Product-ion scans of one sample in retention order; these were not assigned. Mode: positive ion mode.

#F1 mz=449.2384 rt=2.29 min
[110.0714, 14] [129.1012, 16] [143.1179, 16] [183.1494, 27] [201.1194, 13] [211.1440, 14] [219.1346, 12] [279.1341, 100] [280.1367, 16] [316.1859, 15]

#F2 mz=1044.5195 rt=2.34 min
[217.1186, 19] [229.1527, 23] [230.1142, 22] [244.1303, 17] [472.2420, 21] [473.2383, 11] [614.3062, 14] [713.3802, 44] [714.3845, 17] [1044.5195, 100]

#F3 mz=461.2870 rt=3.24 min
[98.0603, 10] [110.0714, 8] [126.0554, 12] [169.1341, 28] [197.1285, 16] [223.1557, 6] [263.1398, 100] [264.1428, 21] [360.1925, 60] [361.1953, 18]

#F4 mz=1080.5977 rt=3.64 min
[229.1544, 30] [308.1960, 22] [344.1808, 27] [530.2953, 22] [638.3491, 36] [758.4083, 26] [852.4830, 100] [853.4844, 51] [866.4609, 37] [1080.5961, 92]

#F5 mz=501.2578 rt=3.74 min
[133.0600, 26] [136.0762, 28] [155.0818, 41] [183.1491, 41] [213.0872, 39] [215.1396, 29] [217.1338, 24] [230.1136, 100] [233.1285, 28] [337.2226, 34]

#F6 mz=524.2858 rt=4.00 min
[169.0755, 59] [181.0973, 62] [197.1284, 38] [215.1394, 100] [225.1373, 59] [229.1538, 52] [282.1594, 73] [310.1543, 84] [395.2266, 50] [411.2022, 42]

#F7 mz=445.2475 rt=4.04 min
[127.0878, 16] [136.0771, 100] [155.0830, 41] [217.1353, 51] [229.1565, 72] [235.1456, 31] [245.1306, 35] [286.1780, 22] [383.2310, 18] [399.2050, 14]

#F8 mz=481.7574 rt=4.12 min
[120.0824, 100] [121.0849, 14] [143.1189, 11] [199.1113, 25] [217.1355, 45] [223.1081, 18] [227.1050, 53] [245.1306, 29] [326.1733, 22] [471.2281, 14]

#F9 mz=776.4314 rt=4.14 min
[197.1308, 14] [230.1159, 21] [245.1162, 100] [246.1185, 12] [296.1999, 16] [331.1647, 12] [342.1841, 11] [455.2689, 11] [583.3293, 29] [725.4233, 16]

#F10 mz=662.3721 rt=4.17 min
[199.1071, 9] [245.1137, 100] [246.1163, 12] [296.1966, 8] [298.1761, 19] [342.1804, 14] [397.2430, 21] [455.2648, 10] [496.3112, 15] [583.3241, 16]

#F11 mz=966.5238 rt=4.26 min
[229.1537, 13] [244.1296, 8] [263.1376, 10] [326.2046, 8] [360.1906, 100] [361.1939, 23] [362.2000, 9] [409.2068, 11] [508.2741, 22] [607.3436, 9]

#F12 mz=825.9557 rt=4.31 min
[197.1286, 23] [199.1074, 26] [227.1022, 47] [230.1132, 37] [296.1960, 27] [331.1603, 20] [344.1805, 100] [583.3223, 44] [725.4165, 43] [726.4195, 19]

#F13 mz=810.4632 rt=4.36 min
[195.1131, 5] [197.1302, 5] [200.1396, 7] [229.1541, 7] [263.1391, 46] [264.1414, 8] [308.1955, 6] [360.1913, 100] [361.1941, 24] [638.3489, 7]

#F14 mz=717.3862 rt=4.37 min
[169.1335, 33] [197.1284, 13] [245.1137, 100] [310.1398, 26] [342.1792, 18] [381.2121, 32] [409.2074, 56] [455.2642, 22] [508.2744, 30] [583.3227, 42]

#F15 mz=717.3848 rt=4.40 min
[169.1328, 45] [197.1270, 16] [245.1131, 100] [310.1389, 30] [342.1796, 20] [381.2110, 34] [409.2065, 54] [455.2623, 21] [508.2741, 32] [583.3205, 40]

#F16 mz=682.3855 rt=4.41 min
[183.1480, 35] [211.1431, 39] [229.1544, 43] [230.1125, 32] [263.1374, 96] [325.1383, 37] [340.1593, 39] [360.1878, 100] [361.1944, 30] [453.2426, 32]

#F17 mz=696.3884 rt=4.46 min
[120.0798, 15] [200.1387, 45] [228.1324, 11] [245.1131, 100] [246.1160, 16] [342.1793, 21] [427.2675, 12] [455.2616, 22] [583.3214, 28] [638.3481, 12]

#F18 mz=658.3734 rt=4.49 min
[120.0788, 19] [169.1331, 12] [183.1479, 14] [211.1421, 15] [217.1326, 14] [229.1525, 12] [245.1130, 100] [342.1794, 26] [455.2621, 21] [583.3200, 24]

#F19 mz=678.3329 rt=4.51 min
[116.0703, 13] [183.1490, 57] [211.1437, 56] [240.0521, 12] [258.0618, 23] [325.1400, 100] [326.1431, 23] [326.2057, 22] [353.1343, 57] [354.1367, 12]

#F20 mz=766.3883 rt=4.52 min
[183.1490, 54] [211.1436, 59] [229.1539, 100] [344.1821, 81] [356.1726, 64] [384.1712, 54] [409.2042, 67] [583.3235, 46] [669.3300, 48] [766.3862, 82]

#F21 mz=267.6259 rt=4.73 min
[110.0711, 37] [140.0500, 19] [167.0605, 100] [168.0604, 13] [185.0705, 65] [186.0741, 10] [195.0545, 6] [209.1033, 6] [212.0824, 10] [213.0703, 10]

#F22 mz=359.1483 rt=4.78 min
[91.0541, 100] [105.0333, 33] [111.0432, 19] [124.0755, 21] [135.0741, 23] [152.0428, 22] [180.0381, 35] [194.1225, 21] [247.1183, 100] [275.1113, 17]

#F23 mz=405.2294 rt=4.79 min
[130.0652, 29] [195.1480, 21] [211.1800, 24] [214.1198, 100] [223.1442, 45] [229.1330, 25] [243.1497, 29] [293.1881, 14] [324.2060, 24] [342.2172, 21]

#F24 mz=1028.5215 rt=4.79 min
[183.1467, 24] [229.1539, 48] [245.1127, 32] [326.2071, 23] [383.2281, 100] [384.2313, 36] [402.1797, 79] [403.1848, 22] [627.3481, 25] [1028.5170, 37]

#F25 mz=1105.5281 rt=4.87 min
[211.1429, 8] [229.1557, 9] [230.1135, 10] [244.1257, 9] [342.1845, 8] [344.1806, 22] [926.5040, 6] [1101.4515, 22] [1102.4669, 14] [1105.5339, 100]

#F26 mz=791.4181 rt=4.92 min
[183.1478, 30] [211.1421, 11] [229.1539, 100] [230.1560, 12] [325.1389, 47] [326.1437, 10] [353.1332, 50] [354.1390, 18] [439.2887, 14] [563.2714, 16]

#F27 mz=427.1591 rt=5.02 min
[129.1022, 7] [167.0598, 20] [168.0654, 8] [185.0700, 17] [195.0551, 8] [196.0585, 8] [213.0690, 17] [240.1419, 6] [248.1188, 16] [266.1277, 100]

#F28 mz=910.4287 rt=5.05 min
[215.1376, 5] [229.1546, 12] [230.1158, 6] [344.1806, 6] [383.2307, 8] [649.3286, 5] [786.9068, 5] [797.3503, 12] [798.3240, 5] [910.4257, 100]

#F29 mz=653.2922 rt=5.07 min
[120.0812, 6] [183.1509, 6] [217.1171, 43] [218.1205, 5] [229.1543, 7] [296.1022, 53] [297.1071, 10] [324.0966, 100] [325.1006, 19] [437.1813, 15]

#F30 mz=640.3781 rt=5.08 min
[183.1492, 33] [211.1426, 20] [215.1399, 18] [229.1549, 23] [230.1149, 16] [280.1455, 21] [281.1464, 14] [287.1851, 100] [288.1867, 18] [315.1808, 43]

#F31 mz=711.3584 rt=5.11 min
[116.0693, 20] [183.1471, 90] [211.1436, 100] [229.1539, 29] [291.0854, 26] [326.2051, 27] [358.1647, 97] [386.1591, 68] [387.1571, 25] [483.2086, 19]

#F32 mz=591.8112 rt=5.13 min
[120.0798, 28] [181.0960, 25] [209.1289, 49] [217.1355, 31] [245.1120, 100] [310.1883, 46] [328.1982, 24] [342.1803, 26] [472.2899, 24] [583.3253, 29]

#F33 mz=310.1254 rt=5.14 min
[110.0719, 27] [123.1159, 27] [167.0603, 100] [185.0712, 91] [195.0527, 50] [213.0647, 44] [248.1143, 39] [263.1267, 32] [266.1276, 77] [267.1329, 27]

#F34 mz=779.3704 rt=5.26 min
[198.1239, 4] [226.1199, 10] [280.1437, 57] [281.1458, 13] [308.1387, 100] [309.1416, 25] [355.1595, 8] [375.1851, 3] [472.2389, 17] [473.2431, 6]

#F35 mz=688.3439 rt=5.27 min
[116.0709, 10] [183.1478, 37] [211.1435, 34] [229.1536, 12] [268.0714, 13] [326.2066, 18] [335.1493, 100] [336.1501, 24] [363.1440, 45] [460.1943, 13]

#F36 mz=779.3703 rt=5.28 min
[129.1020, 6] [226.1180, 19] [229.1575, 8] [280.1436, 69] [281.1465, 19] [308.1384, 100] [309.1409, 26] [355.1599, 9] [472.2401, 25] [473.2399, 7]

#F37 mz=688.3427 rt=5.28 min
[116.0711, 15] [183.1484, 47] [211.1438, 53] [229.1528, 15] [268.0692, 12] [326.2059, 21] [335.1492, 100] [336.1543, 22] [363.1433, 51] [460.1945, 12]

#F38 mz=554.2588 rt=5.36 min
[185.0725, 6] [195.0530, 6] [212.0812, 10] [213.0670, 9] [280.1440, 14] [281.1493, 6] [296.1012, 100] [297.1065, 11] [324.0973, 57] [325.1005, 18]

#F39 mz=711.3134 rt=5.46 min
[127.0869, 8] [211.1411, 8] [229.1547, 46] [292.1081, 11] [308.1026, 100] [309.1085, 18] [336.0956, 44] [337.1003, 13] [483.1714, 9] [484.1624, 9]

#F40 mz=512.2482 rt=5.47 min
[120.0824, 6] [167.0599, 7] [195.0555, 6] [212.0822, 13] [213.0674, 5] [262.1331, 7] [280.1438, 100] [281.1467, 23] [282.1526, 5] [308.1385, 33]

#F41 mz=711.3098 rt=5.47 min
[129.1039, 13] [183.1490, 11] [185.0960, 10] [229.1531, 41] [235.1145, 9] [245.1117, 9] [308.1007, 100] [309.1063, 20] [336.0958, 58] [663.3730, 10]

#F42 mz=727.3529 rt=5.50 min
[183.1488, 48] [184.1505, 11] [211.1443, 65] [212.1443, 14] [307.0815, 12] [326.2046, 34] [374.1608, 100] [375.1625, 21] [402.1568, 45] [499.2097, 14]

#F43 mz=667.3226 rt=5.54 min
[185.0714, 3] [195.0554, 5] [213.0640, 3] [264.1127, 89] [265.1160, 18] [292.1082, 100] [293.1097, 21] [294.1130, 3] [439.1707, 3] [622.0252, 4]

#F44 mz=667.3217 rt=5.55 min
[167.0597, 3] [185.0696, 3] [195.0539, 3] [213.0658, 7] [264.1126, 100] [265.1158, 18] [266.1209, 2] [292.1079, 100] [293.1102, 19] [294.1162, 2]

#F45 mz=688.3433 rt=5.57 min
[116.0700, 15] [183.1490, 74] [211.1438, 69] [268.0716, 29] [326.2057, 22] [335.1493, 100] [336.1530, 28] [363.1443, 70] [364.1457, 14] [460.1963, 15]

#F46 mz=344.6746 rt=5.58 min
[105.0331, 44] [116.0715, 30] [167.0580, 9] [250.0616, 29] [251.0620, 11] [267.0888, 14] [268.0715, 69] [269.0723, 11] [335.1490, 100] [336.1515, 22]

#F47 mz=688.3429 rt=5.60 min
[116.0705, 15] [183.1493, 72] [211.1439, 67] [250.0604, 17] [268.0716, 27] [326.2071, 18] [335.1494, 100] [336.1523, 19] [363.1442, 61] [460.1947, 17]

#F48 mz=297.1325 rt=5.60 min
[105.0696, 23] [110.0717, 8] [133.0642, 100] [134.0694, 10] [145.1054, 14] [147.1224, 9] [155.0823, 7] [169.0965, 9] [225.0446, 7] [250.0692, 10]

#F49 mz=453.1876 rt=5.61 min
[86.1021, 10] [110.0699, 19] [112.0870, 16] [116.0688, 12] [155.0130, 15] [169.0474, 11] [266.1170, 10] [351.1995, 9] [363.1480, 9] [453.1870, 100]

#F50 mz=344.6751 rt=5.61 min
[105.0344, 47] [110.0728, 30] [116.0684, 27] [125.0723, 13] [250.0605, 36] [251.0618, 13] [268.0703, 64] [269.0762, 15] [335.1501, 100] [336.1473, 19]

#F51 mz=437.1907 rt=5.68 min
[84.0807, 21] [110.0686, 27] [112.1291, 15] [151.1005, 16] [191.0493, 16] [217.0829, 25] [235.1081, 19] [265.1223, 16] [297.2370, 22] [437.1887, 100]

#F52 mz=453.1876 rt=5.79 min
[116.0704, 13] [130.0619, 10] [135.0803, 9] [155.0869, 11] [183.1479, 12] [195.1084, 10] [229.1573, 10] [245.0727, 10] [319.1064, 22] [453.1860, 100]

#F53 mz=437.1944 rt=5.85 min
[147.1180, 9] [183.1487, 8] [185.0771, 8] [211.1419, 17] [229.1543, 8] [230.1122, 8] [277.1309, 7] [280.1487, 7] [289.1860, 9] [437.1898, 100]

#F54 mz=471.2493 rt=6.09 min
[120.9696, 8] [195.0035, 14] [311.2553, 49] [351.2456, 11] [413.2051, 17] [429.1696, 12] [431.2146, 100] [432.2211, 10] [447.1823, 43] [448.1834, 9]

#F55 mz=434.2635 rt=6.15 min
[84.0797, 49] [105.0711, 50] [107.0866, 100] [116.0725, 53] [119.0877, 73] [129.1045, 49] [133.0675, 73] [135.0784, 96] [245.0869, 50] [261.1243, 49]

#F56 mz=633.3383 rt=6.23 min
[183.1483, 20] [184.1521, 3] [185.0704, 3] [211.1441, 4] [229.1519, 5] [280.1443, 100] [281.1478, 17] [308.1384, 67] [309.1431, 13] [326.2037, 10]

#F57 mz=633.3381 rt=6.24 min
[183.1497, 7] [185.0683, 5] [211.1450, 7] [229.1533, 5] [280.1432, 100] [281.1461, 24] [308.1379, 65] [309.1405, 20] [311.2580, 8] [326.2057, 11]

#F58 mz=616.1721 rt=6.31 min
[86.0976, 7] [129.1026, 9] [156.0776, 10] [243.1334, 7] [325.3182, 7] [498.1584, 9] [557.1619, 37] [558.1653, 21] [614.1730, 16] [616.1718, 100]

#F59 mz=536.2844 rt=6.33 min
[185.0699, 6] [195.0576, 4] [212.0813, 6] [213.0670, 5] [229.1532, 6] [262.1315, 4] [280.1436, 100] [281.1442, 20] [308.1384, 15] [343.3246, 3]

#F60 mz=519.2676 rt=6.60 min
[107.0521, 16] [120.0812, 30] [184.0732, 100] [195.0004, 26] [231.1149, 18] [249.1162, 18] [249.1750, 17] [325.2679, 24] [459.2410, 17] [519.2687, 38]

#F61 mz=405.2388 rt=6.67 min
[113.0002, 100] [113.0234, 22] [119.0373, 26] [133.0644, 48] [134.0661, 36] [169.0255, 79] [183.0922, 22] [283.1487, 24] [344.1908, 24] [360.2791, 24]

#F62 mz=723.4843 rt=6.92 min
[110.0716, 8] [186.1223, 13] [230.1121, 14] [285.1389, 10] [298.1426, 9] [365.1342, 14] [417.1205, 9] [455.1712, 11] [721.9572, 9] [723.4787, 100]

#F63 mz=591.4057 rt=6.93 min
[91.0566, 1] [109.0999, 1] [133.0854, 2] [149.0236, 2] [263.1305, 2] [315.1845, 2] [319.2180, 2] [323.1914, 2] [341.2004, 2] [591.4058, 100]

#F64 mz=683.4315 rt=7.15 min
[166.0807, 5] [184.1130, 6] [370.3090, 5] [404.2029, 5] [405.1660, 9] [407.3180, 9] [409.1869, 5] [452.1216, 5] [622.0565, 5] [683.4328, 100]

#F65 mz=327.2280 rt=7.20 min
[81.0698, 10] [84.0479, 8] [88.0731, 7] [105.0726, 8] [182.1118, 11] [184.0726, 10] [325.2142, 13] [325.3082, 8] [325.3427, 9] [327.2269, 100]

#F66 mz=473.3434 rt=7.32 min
[93.0724, 6] [133.0990, 6] [139.0578, 7] [152.0328, 7] [173.1440, 6] [198.1337, 6] [244.1429, 6] [385.1319, 6] [470.7755, 6] [473.3409, 100]

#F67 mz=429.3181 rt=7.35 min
[86.1013, 12] [130.0484, 9] [139.0578, 9] [289.1943, 8] [316.3948, 8] [324.3267, 13] [326.3327, 11] [345.1647, 11] [355.1964, 9] [429.3135, 100]

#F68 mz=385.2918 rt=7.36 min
[89.0871, 10] [127.0779, 9] [133.1037, 9] [134.0709, 10] [134.1192, 9] [142.0555, 9] [217.1028, 10] [231.0986, 9] [327.2244, 18] [385.2893, 100]

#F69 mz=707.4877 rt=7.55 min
[134.0871, 4] [245.1335, 3] [283.2635, 4] [321.2432, 6] [343.2180, 7] [379.2853, 3] [461.2845, 3] [473.1670, 3] [600.2202, 3] [707.4892, 100]

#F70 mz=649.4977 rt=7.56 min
[184.0736, 20] [304.2584, 8] [321.2406, 100] [322.2411, 12] [323.2490, 6] [324.2592, 6] [325.2090, 5] [327.2309, 17] [349.2750, 5] [351.2442, 12]

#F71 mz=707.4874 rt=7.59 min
[153.0960, 14] [187.1080, 21] [217.1210, 14] [291.2355, 13] [321.2414, 15] [327.2228, 26] [343.2196, 15] [589.1871, 13] [642.4025, 16] [707.4916, 100]

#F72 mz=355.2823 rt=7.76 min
[95.0854, 9] [107.0913, 11] [108.0706, 12] [110.0697, 9] [125.0294, 9] [151.1447, 9] [172.9830, 8] [281.0390, 8] [295.0893, 8] [355.2804, 100]

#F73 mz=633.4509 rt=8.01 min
[302.1360, 7] [305.2391, 7] [307.2156, 9] [327.2279, 12] [328.2383, 11] [329.2353, 8] [351.2494, 22] [355.2211, 7] [390.3013, 8] [633.4504, 100]

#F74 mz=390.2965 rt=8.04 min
[137.1332, 9] [154.0889, 9] [167.1737, 8] [179.1358, 9] [204.0671, 10] [237.0690, 10] [249.1804, 9] [253.1307, 9] [345.2120, 10] [390.2957, 100]

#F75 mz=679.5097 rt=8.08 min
[305.2442, 14] [306.2491, 2] [349.2334, 2] [349.2678, 5] [351.2496, 100] [352.2536, 27] [353.2606, 6]

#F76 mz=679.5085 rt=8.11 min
[184.0713, 2] [278.1604, 2] [305.1890, 3] [305.2443, 10] [306.2471, 3] [349.2667, 3] [350.2718, 2] [351.2490, 100] [352.2523, 17] [353.2654, 15]

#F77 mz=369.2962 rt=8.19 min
[146.1019, 7] [173.0747, 7] [183.1837, 10] [191.1828, 7] [221.0577, 7] [241.1261, 7] [277.1303, 7] [328.2338, 9] [354.3303, 8] [369.2954, 100]

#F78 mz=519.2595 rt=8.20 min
[177.0879, 8] [216.0797, 7] [251.0434, 26] [307.1075, 33] [308.1167, 12] [363.1740, 28] [364.1755, 11] [393.2090, 7] [419.2357, 12] [519.2607, 100]

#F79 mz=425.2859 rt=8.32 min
[131.9550, 7] [137.0960, 8] [167.0350, 7] [171.1317, 7] [248.1774, 7] [255.1632, 7] [271.1308, 7] [323.2164, 8] [382.4638, 7] [425.2845, 100]

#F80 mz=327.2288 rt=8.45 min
[95.0912, 14] [107.0841, 20] [114.0358, 15] [147.1162, 14] [173.0065, 14] [203.0434, 12] [225.1610, 15] [269.2229, 12] [325.1807, 11] [327.2292, 100]

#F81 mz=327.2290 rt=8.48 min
[109.0979, 13] [114.0931, 12] [123.0877, 12] [148.0812, 11] [169.1337, 13] [201.1286, 13] [224.1450, 16] [271.2193, 16] [325.3104, 16] [327.2258, 100]

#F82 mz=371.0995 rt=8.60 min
[149.0436, 15] [265.0160, 14] [266.9957, 65] [267.9990, 17] [268.9819, 31] [281.0497, 18] [285.0089, 100] [286.0091, 25] [299.0600, 34] [300.0606, 15]

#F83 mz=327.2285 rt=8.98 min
[145.1052, 13] [163.1494, 13] [164.1548, 14] [165.0703, 15] [183.1728, 13] [237.1618, 13] [238.1352, 13] [279.0295, 13] [325.2027, 15] [327.2303, 100]

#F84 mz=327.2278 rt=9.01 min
[127.1115, 10] [131.0750, 9] [142.0791, 10] [152.0550, 10] [155.0476, 10] [177.1698, 10] [213.1269, 9] [284.2946, 10] [325.2815, 11] [327.2292, 100]

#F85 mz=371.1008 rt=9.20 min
[167.0522, 13] [266.9997, 90] [268.0000, 12] [268.9796, 34] [269.9726, 20] [285.0094, 100] [287.0123, 16] [299.0604, 46] [300.0613, 21] [369.3063, 14]

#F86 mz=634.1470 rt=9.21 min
[223.0626, 8] [224.0626, 8] [225.0571, 9] [226.0617, 8] [299.0608, 9] [301.0572, 17] [357.0681, 14] [358.0670, 18] [359.0684, 11] [634.1487, 100]

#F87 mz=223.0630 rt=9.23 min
[96.9362, 15] [113.0633, 18] [124.9579, 16] [179.0576, 34] [190.9990, 100] [191.9995, 40] [207.0317, 65] [208.0300, 21] [209.0105, 69] [210.0053, 20]

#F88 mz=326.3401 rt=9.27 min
[85.1006, 75] [95.0859, 60] [97.1004, 40] [103.0742, 42] [135.1148, 40] [149.1316, 33] [171.1649, 36] [256.2601, 73] [303.2828, 33] [326.3373, 100]

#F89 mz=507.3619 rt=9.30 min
[97.1018, 8] [108.0909, 8] [195.0989, 18] [203.1845, 7] [211.1001, 8] [305.2577, 7] [313.2715, 8] [318.0725, 8] [357.0339, 7] [507.3632, 100]

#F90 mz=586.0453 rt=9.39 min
[301.1322, 16] [325.2022, 16] [331.9507, 15] [392.0424, 20] [455.9878, 26] [475.9922, 25] [558.0135, 100] [559.0145, 14] [584.3488, 20] [586.0492, 16]

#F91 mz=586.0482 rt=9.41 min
[112.0954, 13] [162.9065, 12] [225.1307, 13] [393.9666, 17] [455.9890, 13] [475.9872, 15] [558.0137, 100] [558.1059, 14] [559.0297, 13] [586.0447, 40]

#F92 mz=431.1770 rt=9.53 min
[93.0743, 10] [114.0950, 6] [125.0780, 6] [175.1461, 7] [179.0025, 9] [195.1092, 7] [227.1094, 7] [243.1023, 7] [326.6879, 8] [431.1746, 100]

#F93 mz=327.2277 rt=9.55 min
[88.0767, 18] [109.0644, 15] [111.0831, 14] [137.1376, 13] [159.0880, 15] [171.1235, 23] [256.2564, 16] [284.2900, 19] [285.1989, 13] [327.2289, 100]

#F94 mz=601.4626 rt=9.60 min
[123.0169, 2] [300.1363, 2] [310.1114, 2] [319.2046, 2] [327.1840, 2] [327.2270, 2] [373.2327, 2] [558.0134, 4] [599.5680, 2] [601.4625, 100]

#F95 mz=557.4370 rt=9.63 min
[126.0714, 2] [133.0599, 1] [146.9125, 1] [175.0408, 1] [218.1940, 1] [220.9657, 1] [538.0777, 2] [554.4082, 1] [555.2179, 2] [557.4351, 100]

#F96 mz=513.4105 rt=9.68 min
[100.0759, 1] [124.0862, 1] [190.9007, 1] [301.7983, 1] [337.1753, 1] [408.7829, 1] [432.4578, 1] [510.3163, 1] [511.4199, 1] [513.4097, 100]

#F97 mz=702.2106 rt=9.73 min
[223.0636, 40] [225.0433, 22] [266.9988, 24] [281.0523, 27] [285.0084, 37] [299.0616, 37] [355.0684, 100] [356.0680, 39] [357.0653, 22] [359.0279, 22]

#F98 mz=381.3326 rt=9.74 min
[83.0449, 15] [93.0724, 18] [175.1514, 15] [214.2529, 18] [229.1932, 14] [280.1159, 14] [299.1907, 26] [303.2988, 15] [338.3336, 16] [381.3305, 100]

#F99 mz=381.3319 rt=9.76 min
[97.1040, 12] [107.0849, 14] [121.1020, 14] [123.1147, 17] [125.0955, 12] [135.1170, 19] [172.0923, 11] [219.1131, 18] [219.1436, 12] [381.3309, 100]

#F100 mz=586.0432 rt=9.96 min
[166.0842, 11] [168.0057, 11] [181.0991, 11] [230.0879, 13] [267.9397, 12] [393.9671, 15] [456.9907, 15] [558.0126, 100] [559.0110, 23] [586.0379, 38]

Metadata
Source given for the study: environmental samples
Acquired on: maXis
Preparation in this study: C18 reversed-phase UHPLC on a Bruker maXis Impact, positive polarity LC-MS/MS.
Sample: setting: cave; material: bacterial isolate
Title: Cave Bacteria Metabolic Profiling
Tags: Cave Bacteria
Accession: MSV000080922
